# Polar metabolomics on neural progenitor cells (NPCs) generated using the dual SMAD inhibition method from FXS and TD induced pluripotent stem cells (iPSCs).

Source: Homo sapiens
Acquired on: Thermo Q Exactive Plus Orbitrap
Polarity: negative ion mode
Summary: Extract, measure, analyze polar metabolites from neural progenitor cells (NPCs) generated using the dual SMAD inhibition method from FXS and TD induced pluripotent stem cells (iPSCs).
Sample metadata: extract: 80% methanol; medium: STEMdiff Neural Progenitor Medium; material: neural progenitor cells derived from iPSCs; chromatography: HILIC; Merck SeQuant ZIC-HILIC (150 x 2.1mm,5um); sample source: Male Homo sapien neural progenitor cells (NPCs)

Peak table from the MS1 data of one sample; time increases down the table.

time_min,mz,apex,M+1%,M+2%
6.34,294.993,5.6e5,-,-
6.34,117.020,5.5e5,-,-
6.34,372.971,5.1e5,-,-
6.34,187.098,2.3e5,-,-
6.34,173.056,2.3e5,-,-
6.34,293.997,1.8e5,-,-
6.34,131.060,1.5e5,-,-
6.34,390.982,1.4e5,-,-
6.36,166.053,1.1e6,-,-
6.36,100.998,2.9e5,-,-
6.36,106.043,2.3e5,-,-
6.36,92.013,1.7e5,-,-
6.36,179.093,1.6e5,-,-
6.36,371.975,1.5e5,-,-
6.36,82.048,1.4e5,-,-
6.36,175.025,1.3e5,-,-
6.36,214.109,1.3e5,-,-
6.36,190.081,1.3e5,-,-
6.39,106.043,2.1e5,-,-
6.39,238.085,1.4e5,-,-
6.41,152.995,1.0e6,-,-
6.41,255.132,1.7e5,-,-
6.43,194.939,1.3e5,-,-
6.48,360.087,4.3e5,18,-
6.50,282.084,6.0e5,10,-
6.50,162.959,2.8e5,-,-
6.50,332.011,2.0e5,-,-
6.50,78.958,1.4e5,-,-
6.53,106.043,1.6e5,-,-
6.55,154.086,1.3e5,-,-
6.57,124.047,2.1e5,-,-
6.57,350.073,2.1e5,-,-
6.57,212.038,1.5e5,-,-
6.60,251.101,3.4e5,-,-
6.60,96.976,3.2e5,-,-
6.60,376.118,2.3e5,-,-
6.60,260.013,1.3e5,-,-
6.60,332.063,1.3e5,-,-
6.60,317.099,4.2e5,16,-
6.62,95.979,4.3e5,-,-
